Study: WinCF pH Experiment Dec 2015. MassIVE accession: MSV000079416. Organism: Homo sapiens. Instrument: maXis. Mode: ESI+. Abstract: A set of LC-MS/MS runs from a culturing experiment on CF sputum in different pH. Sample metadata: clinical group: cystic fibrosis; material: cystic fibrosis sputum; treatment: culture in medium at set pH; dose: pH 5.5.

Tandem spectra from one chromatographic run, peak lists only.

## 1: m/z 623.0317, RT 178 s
{"MZ": [101.071,112.049,115.086,127.043,156.082,170.048,217.118,270.123,397.190,432.716,540.005,543.227,566.239,623.033], "intensity": [477,649,500,500,514,500,514,507,522,522,641,507,477,999]}

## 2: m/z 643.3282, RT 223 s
{"MZ": [171.110,229.152,230.157,245.071,247.089,286.138,340.185,358.194,387.180,397.173,399.146,415.181,438.201,643.335], "intensity": [102,999,147,189,81,121,94,100,136,85,104,248,104,107]}

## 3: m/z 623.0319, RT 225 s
{"MZ": [101.066,166.087,173.094,239.139,365.139,396.224,397.135,437.710,508.178,528.978,558.038,584.680,591.298,623.035], "intensity": [463,815,536,507,477,485,470,551,551,492,470,529,551,999]}

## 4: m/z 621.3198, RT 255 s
{"MZ": [228.166,263.113,320.115,387.203,400.254,405.211,405.276,415.481,433.207,490.981,518.295,528.277,547.290,593.896], "intensity": [398,490,392,693,423,999,411,374,975,374,533,405,521,441]}

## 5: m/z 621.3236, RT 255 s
{"MZ": [120.079,136.078,189.116,213.121,220.160,286.133,369.188,405.205,461.220,477.987,481.927,540.002,588.261,595.389], "intensity": [411,269,228,235,296,415,258,999,221,285,228,411,265,235]}

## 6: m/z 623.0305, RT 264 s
{"MZ": [102.061,126.076,142.059,211.141,226.130,312.160,331.955,357.822,358.800,394.130,412.974,531.170,540.015,623.033], "intensity": [173,191,197,159,233,170,182,206,203,176,191,188,290,999]}

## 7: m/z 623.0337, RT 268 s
{"MZ": [97.925,98.996,163.001,166.100,173.128,226.162,227.075,308.951,356.976,422.219,459.954,560.022,581.315,623.035], "intensity": [653,569,495,625,616,588,579,513,551,616,485,681,597,999]}

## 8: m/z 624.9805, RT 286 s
{"MZ": [120.080,130.087,245.118,286.165,321.202,344.106,434.828,444.897,446.185,523.000,540.007,609.152,622.026,623.039], "intensity": [103,106,111,117,108,137,103,106,113,103,141,110,999,487]}

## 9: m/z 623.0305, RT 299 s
{"MZ": [96.924,127.125,170.063,271.235,335.218,407.297,440.075,452.781,517.948,531.848,564.896,605.023,607.318,623.034], "intensity": [265,287,260,246,274,269,246,242,269,223,306,292,242,999]}

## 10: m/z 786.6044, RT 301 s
{"MZ": [116.069,184.071,211.146,243.127,269.157,279.133,313.200,337.274,352.181,419.804,542.394,557.864,580.553,737.156], "intensity": [113,999,113,115,125,137,105,105,113,142,127,117,125,137]}

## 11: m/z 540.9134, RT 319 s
{"MZ": [153.001,200.956,210.067,352.944,353.958,354.945,355.948,379.033,380.026,381.028,382.042,444.933,538.916,540.914], "intensity": [490,174,225,999,165,511,323,368,379,285,223,263,306,684]}

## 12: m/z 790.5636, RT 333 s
{"MZ": [126.056,137.129,184.072,185.077,341.311,410.799,437.190,465.080,570.258,604.520,605.551,607.549,608.574,730.227], "intensity": [96,129,999,146,96,106,146,120,130,127,484,174,97,96]}

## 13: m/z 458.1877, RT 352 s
{"MZ": [119.086,136.920,201.019,201.079,240.047,251.156,303.231,319.192,320.198,326.238,336.197,337.203,338.206,355.215], "intensity": [136,211,175,150,148,140,168,876,199,136,205,999,586,389]}

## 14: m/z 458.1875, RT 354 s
{"MZ": [87.096,119.052,206.779,243.093,279.233,319.192,320.194,321.191,321.227,337.202,338.208,355.215,356.217,417.166], "intensity": [76,82,78,101,93,415,184,79,116,999,152,172,152,97]}

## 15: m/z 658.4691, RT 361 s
{"MZ": [119.083,134.085,135.001,187.892,244.260,245.267,264.273,267.190,272.018,283.164,289.186,476.210,530.909,571.127], "intensity": [104,107,97,160,999,177,104,100,135,95,140,119,104,105]}

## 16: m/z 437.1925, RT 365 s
{"MZ": [141.023,175.048,177.164,246.109,259.128,261.254,266.245,266.291,287.150,303.114,304.109,339.193,361.108,437.192], "intensity": [44,40,46,41,41,40,40,41,48,104,51,40,42,999]}

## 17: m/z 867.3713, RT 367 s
{"MZ": [119.087,184.078,313.276,337.223,437.198,451.219,453.167,453.328,453.800,454.168,455.171,456.165,736.195,769.322], "intensity": [23,21,34,23,41,21,999,34,23,332,133,21,28,23]}

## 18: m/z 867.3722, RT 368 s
{"MZ": [204.083,207.992,243.825,313.290,366.131,437.193,453.167,454.167,454.286,455.165,455.280,456.181,606.565,737.237], "intensity": [90,47,45,58,48,60,999,284,98,157,57,100,61,46]}

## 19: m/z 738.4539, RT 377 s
{"MZ": [129.139,184.073,289.014,319.231,325.187,327.332,332.313,379.779,387.238,407.410,437.066,437.193,438.195,439.192], "intensity": [82,468,77,72,73,115,77,76,70,73,100,999,298,89]}

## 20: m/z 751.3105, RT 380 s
{"MZ": [124.996,184.071,185.072,259.170,305.053,335.215,337.102,337.224,338.102,339.128,392.302,437.192,438.196,552.525], "intensity": [69,157,160,79,80,74,824,106,246,73,115,999,270,80]}

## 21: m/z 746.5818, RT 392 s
{"MZ": [103.118,133.082,184.071,184.165,308.358,335.251,339.288,369.254,437.195,438.214,439.205,603.532,605.551,606.555], "intensity": [110,119,999,121,135,115,121,112,220,178,144,149,216,158]}

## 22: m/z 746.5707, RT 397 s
{"MZ": [164.997,171.063,184.072,185.077,328.324,328.378,401.098,419.182,433.155,443.770,603.526,604.528,605.541,606.544], "intensity": [136,90,999,146,89,89,84,94,78,97,202,112,108,204]}

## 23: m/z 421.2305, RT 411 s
{"MZ": [142.064,146.982,162.940,201.002,203.042,208.098,216.001,221.054,293.131,321.143,321.298,331.221,419.276,421.226], "intensity": [214,999,305,193,351,220,208,454,337,700,196,208,674,636]}

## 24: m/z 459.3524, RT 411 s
{"MZ": [95.084,119.080,146.094,163.154,171.084,190.120,200.143,200.971,222.112,240.028,333.212,359.226,373.236,459.353], "intensity": [72,86,77,67,62,76,71,62,82,64,65,74,63,999]}

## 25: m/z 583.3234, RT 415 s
{"MZ": [95.089,124.080,155.007,184.074,242.282,243.288,272.251,286.308,299.159,306.273,341.307,342.305,436.326,581.375], "intensity": [132,118,257,192,999,120,104,126,104,161,153,147,107,156]}

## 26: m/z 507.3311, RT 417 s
{"MZ": [97.063,104.107,107.045,155.018,164.008,179.085,184.071,279.176,289.710,367.329,375.086,436.933,462.266,507.327], "intensity": [135,133,139,147,181,149,149,129,127,179,171,137,135,999]}

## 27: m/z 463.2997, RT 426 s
{"MZ": [120.966,138.102,145.096,161.101,164.923,186.091,230.083,294.318,327.244,359.256,390.302,391.360,392.294,463.301], "intensity": [89,140,89,86,130,110,90,163,110,86,94,163,98,999]}

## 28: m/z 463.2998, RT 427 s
{"MZ": [59.919,112.120,181.120,184.071,290.193,294.310,295.060,298.258,310.914,319.131,328.197,333.204,340.039,463.304], "intensity": [72,94,72,119,72,206,69,69,72,81,66,66,73,999]}

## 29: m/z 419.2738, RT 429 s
{"MZ": [129.091,155.010,181.024,184.072,187.149,210.970,237.135,270.268,280.299,283.162,293.133,320.222,320.272,419.272], "intensity": [121,171,92,247,90,86,90,86,96,109,138,99,100,999]}

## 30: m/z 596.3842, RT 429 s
{"MZ": [133.084,184.071,198.160,270.313,302.129,319.222,320.189,321.241,322.248,327.380,364.288,478.347,506.247,596.381], "intensity": [111,99,82,124,91,304,89,134,82,86,125,82,82,999]}

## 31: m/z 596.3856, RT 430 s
{"MZ": [133.086,227.168,270.310,271.309,279.233,294.239,301.141,302.136,319.166,320.226,327.185,345.191,349.173,596.388], "intensity": [208,208,299,205,254,221,482,309,335,238,202,205,228,999]}

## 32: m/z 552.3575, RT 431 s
{"MZ": [177.111,184.070,200.130,256.039,258.045,270.317,277.226,301.140,319.224,364.277,367.315,550.397,550.438,552.356], "intensity": [155,322,107,107,112,128,119,146,155,129,174,119,105,999]}

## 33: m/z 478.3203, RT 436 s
{"MZ": [94.076,152.993,173.021,181.102,210.090,264.313,300.177,405.242,418.161,423.086,435.255,444.356,449.285,478.321], "intensity": [44,36,34,38,84,37,35,34,37,37,34,34,42,999]}

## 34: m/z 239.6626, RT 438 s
{"MZ": [105.032,112.065,151.024,151.090,154.107,173.134,181.084,182.093,189.096,196.100,204.115,205.189,218.131,226.156], "intensity": [168,110,103,117,128,122,103,105,124,171,235,110,999,105]}

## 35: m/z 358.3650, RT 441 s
{"MZ": [53.982,108.092,133.063,133.102,147.117,184.075,264.266,314.336,315.230,322.332,339.339,340.355,341.352,358.365], "intensity": [161,175,273,152,255,231,155,175,152,170,193,293,336,999]}

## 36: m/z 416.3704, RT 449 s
{"MZ": [121.067,125.001,129.090,132.099,142.918,154.089,161.015,171.134,184.071,216.138,264.263,270.270,337.209,341.234], "intensity": [150,248,999,150,136,156,138,221,540,136,323,185,221,164]}

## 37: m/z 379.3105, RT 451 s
{"MZ": [123.083,155.105,164.100,184.071,203.144,253.157,264.263,280.087,292.753,321.227,339.245,341.227,377.184,379.308], "intensity": [215,245,205,222,205,211,614,208,208,252,211,273,218,999]}

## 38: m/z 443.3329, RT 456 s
{"MZ": [104.105,107.092,130.066,138.139,158.027,175.113,183.138,184.069,226.058,264.271,311.303,343.218,393.218,443.333], "intensity": [95,118,95,89,102,109,91,147,111,159,91,96,93,999]}

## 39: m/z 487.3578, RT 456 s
{"MZ": [98.072,135.091,184.071,199.141,204.188,227.261,252.149,269.225,274.154,295.320,306.162,373.202,485.358,487.359], "intensity": [135,130,187,121,102,106,102,108,106,121,119,121,104,999]}

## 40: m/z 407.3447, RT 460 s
{"MZ": [125.001,128.106,140.149,184.071,196.120,264.267,265.267,280.173,317.015,354.303,355.250,359.239,382.235,405.315], "intensity": [138,140,138,999,134,581,215,146,142,157,140,171,150,288]}

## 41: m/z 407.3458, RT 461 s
{"MZ": [108.086,135.003,150.093,175.119,184.073,184.102,195.120,250.177,262.268,264.265,265.269,335.149,405.321,407.342], "intensity": [113,106,141,109,999,154,118,104,118,527,108,174,209,172]}

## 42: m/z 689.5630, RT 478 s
{"MZ": [124.999,135.126,166.086,184.071,210.105,221.171,251.181,270.983,307.217,361.275,370.764,418.283,435.351,550.522], "intensity": [89,74,89,999,94,79,72,89,83,129,104,91,76,94]}

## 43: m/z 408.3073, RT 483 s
{"MZ": [122.061,151.099,164.103,184.071,206.151,208.222,221.172,250.175,264.267,265.266,266.170,313.205,392.253,406.338], "intensity": [255,242,328,999,497,307,359,999,484,270,270,251,224,221]}

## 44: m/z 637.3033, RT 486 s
{"MZ": [166.081,184.067,264.264,265.271,286.194,379.755,393.086,436.263,495.444,525.175,581.238,582.247,582.350,637.297], "intensity": [125,129,149,214,143,133,205,133,133,171,999,389,135,495]}

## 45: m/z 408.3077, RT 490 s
{"MZ": [108.043,122.057,136.071,137.079,150.088,164.103,178.118,184.072,206.149,221.175,250.176,251.178,264.264,266.170], "intensity": [205,175,271,207,112,247,396,310,136,136,999,105,239,188]}

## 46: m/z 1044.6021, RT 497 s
{"MZ": [220.162,221.172,222.178,248.151,249.164,250.176,266.173,334.303,362.297,363.297,406.289,408.306,409.309,659.280], "intensity": [196,999,414,127,160,955,312,140,222,101,138,387,360,239]}

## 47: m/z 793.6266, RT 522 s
{"MZ": [184.072,185.074,186.077,220.165,221.172,222.181,250.176,251.178,266.172,362.296,605.548,606.550,735.512,737.542], "intensity": [999,252,64,46,247,42,159,53,103,47,98,77,39,45]}

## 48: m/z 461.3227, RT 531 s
{"MZ": [102.063,108.047,119.082,129.132,131.050,145.099,150.029,204.075,244.263,255.112,257.224,303.250,401.333,461.326], "intensity": [128,106,120,122,108,114,106,132,116,128,126,148,112,999]}

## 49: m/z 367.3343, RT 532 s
{"MZ": [95.085,105.069,107.085,111.116,131.080,133.102,145.100,147.116,157.098,159.118,173.130,184.071,213.163,264.266], "intensity": [540,960,608,449,550,642,999,902,545,869,507,695,463,478]}

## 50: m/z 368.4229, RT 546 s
{"MZ": [85.978,119.085,122.104,133.104,135.114,151.118,151.150,161.133,184.071,188.121,213.115,352.346,366.308,368.423], "intensity": [59,46,49,49,46,46,50,53,101,55,49,114,114,999]}

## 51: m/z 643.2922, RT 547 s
{"MZ": [135.077,212.199,217.092,258.090,349.229,375.314,389.310,397.048,426.249,432.188,510.187,555.384,575.406,643.292], "intensity": [38,40,36,41,36,36,36,38,36,39,54,36,36,999]}

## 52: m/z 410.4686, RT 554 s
{"MZ": [109.103,132.100,135.098,135.121,158.188,175.143,184.075,242.284,259.129,264.264,265.268,296.288,367.224,410.468], "intensity": [124,96,72,77,93,88,120,76,64,104,70,104,65,999]}

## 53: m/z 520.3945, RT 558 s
{"MZ": [124.089,132.104,184.068,254.246,255.249,256.250,267.154,305.142,361.188,417.251,461.359,474.335,502.494,520.393], "intensity": [88,68,65,999,194,69,72,66,276,279,78,87,69,365]}

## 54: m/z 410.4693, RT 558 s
{"MZ": [109.096,132.101,140.147,155.006,184.070,186.227,189.021,242.281,264.263,265.265,301.133,322.304,392.317,410.471], "intensity": [163,268,75,80,107,127,83,75,152,77,90,78,92,999]}

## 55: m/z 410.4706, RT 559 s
{"MZ": [98.986,109.103,117.089,123.045,131.085,132.102,138.061,151.073,184.075,185.066,264.265,301.142,353.350,410.469], "intensity": [48,107,50,52,47,50,81,48,92,48,64,83,51,999]}

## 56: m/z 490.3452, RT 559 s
{"MZ": [149.018,191.069,199.149,254.199,305.126,306.132,361.192,361.970,362.192,363.182,375.186,417.256,418.251,473.323], "intensity": [91,93,96,111,128,139,999,94,251,93,85,627,259,116]}

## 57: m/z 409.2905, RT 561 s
{"MZ": [109.100,125.003,132.101,137.137,151.071,160.123,179.186,184.073,185.083,186.221,242.284,252.168,270.310,305.210], "intensity": [507,628,518,398,377,314,314,999,314,298,659,377,314,340]}

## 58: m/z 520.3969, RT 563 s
{"MZ": [128.030,182.125,254.247,255.248,256.257,264.190,267.147,270.176,298.310,362.194,459.328,477.363,481.287,520.398], "intensity": [52,52,999,281,62,52,64,57,56,51,52,63,71,255]}

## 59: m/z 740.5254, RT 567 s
{"MZ": [105.072,146.982,184.071,185.075,186.076,203.182,313.271,405.296,597.478,599.506,600.502,601.515,681.477,683.493], "intensity": [79,69,999,96,183,64,160,75,74,324,114,165,95,79]}

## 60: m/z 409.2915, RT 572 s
{"MZ": [138.064,138.125,151.073,164.100,165.088,175.117,179.106,184.071,251.160,254.281,264.267,293.315,305.856,376.331], "intensity": [896,186,427,198,309,220,240,999,218,232,352,206,206,195]}

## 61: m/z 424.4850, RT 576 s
{"MZ": [95.087,97.100,107.084,132.099,151.142,161.128,172.164,172.211,186.214,228.064,235.092,241.166,303.146,424.484], "intensity": [73,63,83,76,69,68,114,85,65,63,87,71,73,999]}

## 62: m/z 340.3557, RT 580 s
{"MZ": [97.105,107.084,109.104,111.116,125.001,129.112,130.126,184.074,216.098,236.206,284.296,296.155,338.342,340.356], "intensity": [78,64,65,106,65,60,59,91,63,67,59,60,94,999]}

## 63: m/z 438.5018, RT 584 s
{"MZ": [97.100,98.096,147.117,172.172,194.146,214.246,225.126,242.280,288.926,315.165,394.256,422.457,436.389,438.503], "intensity": [21,22,26,30,28,31,27,36,26,27,21,25,48,999]}

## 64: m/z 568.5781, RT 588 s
{"MZ": [113.061,130.047,177.090,255.262,269.135,278.260,282.280,284.294,300.286,312.322,425.400,426.398,566.407,568.581], "intensity": [131,229,168,160,143,133,162,194,149,188,231,129,168,999]}

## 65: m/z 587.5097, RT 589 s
{"MZ": [109.074,133.091,250.175,251.179,285.251,314.274,328.284,405.006,433.226,584.614,585.404,585.454,585.488,585.637], "intensity": [62,57,999,265,68,56,57,60,56,82,64,61,146,153]}

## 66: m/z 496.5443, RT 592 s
{"MZ": [240.266,244.262,254.285,258.278,268.296,272.294,282.316,294.313,454.325,455.325,478.529,479.539,494.565,496.544], "intensity": [32,53,142,53,78,37,101,65,93,38,91,48,464,999]}

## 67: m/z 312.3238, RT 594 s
{"MZ": [125.067,135.077,137.099,139.075,148.086,149.030,172.086,172.175,213.112,243.133,283.116,294.318,297.154,312.322], "intensity": [89,95,106,115,103,100,115,89,105,94,92,92,102,999]}

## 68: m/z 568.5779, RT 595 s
{"MZ": [130.166,139.080,152.153,163.142,257.253,300.292,308.224,314.284,425.397,442.350,503.410,506.569,566.598,568.576], "intensity": [113,110,90,93,101,182,113,91,93,107,99,124,96,999]}

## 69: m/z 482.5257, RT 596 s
{"MZ": [118.089,173.125,226.250,254.281,258.274,283.312,287.312,311.250,338.373,449.407,464.517,465.511,480.509,482.523], "intensity": [118,109,160,173,209,113,109,109,149,115,164,176,692,999]}

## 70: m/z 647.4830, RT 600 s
{"MZ": [136.061,184.078,226.223,264.266,282.277,286.315,349.233,391.239,527.388,587.439,587.539,645.548,645.597,647.485], "intensity": [124,120,126,374,201,148,120,115,122,112,126,141,141,999]}

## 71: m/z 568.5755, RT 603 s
{"MZ": [123.116,211.169,226.949,265.251,272.293,281.142,282.273,300.291,454.491,520.493,532.559,566.571,566.632,568.582], "intensity": [202,133,126,143,139,135,277,210,181,137,141,220,183,999]}

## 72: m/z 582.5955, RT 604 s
{"MZ": [111.095,217.136,282.274,282.315,286.313,287.306,421.220,520.576,521.306,521.580,522.597,579.448,580.365,582.596], "intensity": [274,224,257,284,213,217,234,369,210,284,454,220,217,999]}

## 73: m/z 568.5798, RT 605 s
{"MZ": [95.084,193.189,280.297,282.277,286.300,300.286,311.298,313.331,494.213,507.576,520.581,548.560,566.425,568.582], "intensity": [109,108,124,166,106,173,106,109,126,168,226,104,104,999]}

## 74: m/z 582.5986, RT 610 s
{"MZ": [172.097,173.103,254.291,264.139,282.315,298.263,305.155,520.585,521.595,522.594,523.603,537.241,538.587,582.596], "intensity": [148,154,181,179,219,152,170,313,248,293,168,148,188,999]}

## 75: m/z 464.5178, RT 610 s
{"MZ": [84.936,111.093,205.082,237.099,242.283,251.112,283.230,394.366,416.286,462.341,462.375,462.461,462.499,464.520], "intensity": [164,178,201,159,427,164,159,232,181,175,289,170,215,999]}

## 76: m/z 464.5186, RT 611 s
{"MZ": [108.084,125.134,163.126,167.129,181.158,214.211,215.123,268.303,275.244,282.282,287.195,345.265,462.479,464.515], "intensity": [185,179,194,179,253,188,173,197,221,313,170,167,185,999]}

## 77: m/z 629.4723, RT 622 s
{"MZ": [67.064,152.086,158.077,242.219,260.175,286.322,287.322,339.291,402.396,490.320,583.496,627.330,627.594,629.472], "intensity": [223,158,149,192,137,149,144,153,144,163,165,146,204,999]}

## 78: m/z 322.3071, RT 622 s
{"MZ": [110.060,140.080,148.087,155.126,172.138,193.099,222.096,263.124,275.138,282.159,309.121,320.161,320.663,322.309], "intensity": [89,66,73,84,61,81,69,61,125,69,88,61,84,999]}

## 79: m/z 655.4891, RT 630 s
{"MZ": [146.070,150.122,162.051,176.073,176.091,177.101,216.112,312.304,421.410,483.396,587.515,618.506,652.552,655.494], "intensity": [136,145,139,199,139,134,150,145,159,136,136,148,165,999]}

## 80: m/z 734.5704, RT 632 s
{"MZ": [124.087,130.067,172.071,182.053,184.071,185.072,286.307,340.282,480.512,490.506,591.557,695.456,732.654,732.833], "intensity": [43,43,42,44,999,106,83,72,106,42,48,55,48,72]}

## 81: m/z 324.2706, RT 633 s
{"MZ": [99.012,100.023,112.023,113.032,124.084,125.034,172.086,172.107,236.139,266.129,267.048,267.103,322.301,324.270], "intensity": [53,67,54,50,55,64,62,54,54,68,59,56,58,999]}

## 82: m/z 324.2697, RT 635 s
{"MZ": [109.099,110.106,112.019,131.088,178.163,210.102,219.086,229.114,230.123,254.192,256.123,322.129,322.314,324.268], "intensity": [101,94,83,85,83,140,110,92,103,117,103,83,89,999]}

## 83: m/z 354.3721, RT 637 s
{"MZ": [98.098,102.094,111.085,112.111,184.073,201.079,213.110,266.126,272.160,284.288,285.295,314.134,336.358,354.372], "intensity": [135,133,131,116,215,138,174,125,127,215,189,131,204,999]}

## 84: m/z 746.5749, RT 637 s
{"MZ": [132.097,184.071,184.135,267.156,439.364,467.519,522.602,603.536,605.560,606.553,607.551,617.563,703.452,744.824], "intensity": [117,999,127,120,149,113,171,165,470,254,142,127,130,142]}

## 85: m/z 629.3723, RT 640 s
{"MZ": [111.118,113.107,137.132,147.098,152.140,154.098,269.248,279.229,286.299,287.316,334.214,373.231,627.665,629.371], "intensity": [93,87,65,73,66,67,88,73,65,87,66,109,69,999]}

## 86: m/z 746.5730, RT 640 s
{"MZ": [133.097,184.071,185.078,221.230,264.256,351.226,466.538,468.365,480.506,522.587,601.511,605.547,606.562,743.565], "intensity": [78,999,156,80,133,81,104,104,84,125,136,449,127,80]}

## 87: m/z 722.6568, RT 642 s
{"MZ": [184.072,203.125,225.180,242.276,277.104,286.308,530.424,542.498,627.303,628.533,719.823,720.579,720.833,722.655], "intensity": [999,154,129,127,131,140,158,140,150,158,232,223,146,390]}

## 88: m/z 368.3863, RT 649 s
{"MZ": [102.092,107.087,109.101,123.116,133.098,135.116,147.117,149.131,161.129,177.170,256.261,259.239,324.327,368.385], "intensity": [277,284,238,215,296,284,383,231,348,227,225,236,268,999]}

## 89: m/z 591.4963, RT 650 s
{"MZ": [143.130,236.232,252.266,253.267,264.267,265.270,282.276,283.277,310.309,480.515,531.471,589.464,589.527,591.493], "intensity": [88,84,152,171,999,257,328,102,97,86,157,164,161,578]}

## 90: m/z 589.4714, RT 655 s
{"MZ": [95.086,123.090,161.126,305.245,307.322,310.307,345.129,471.465,531.489,544.476,586.615,587.491,587.504,587.564], "intensity": [235,239,228,246,232,300,232,264,999,228,268,463,300,333]}

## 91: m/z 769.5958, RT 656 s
{"MZ": [126.137,132.101,149.135,164.007,184.072,274.233,311.135,338.294,542.418,577.492,625.522,630.573,725.524,769.591], "intensity": [72,68,80,169,999,80,80,80,85,69,154,82,86,157]}
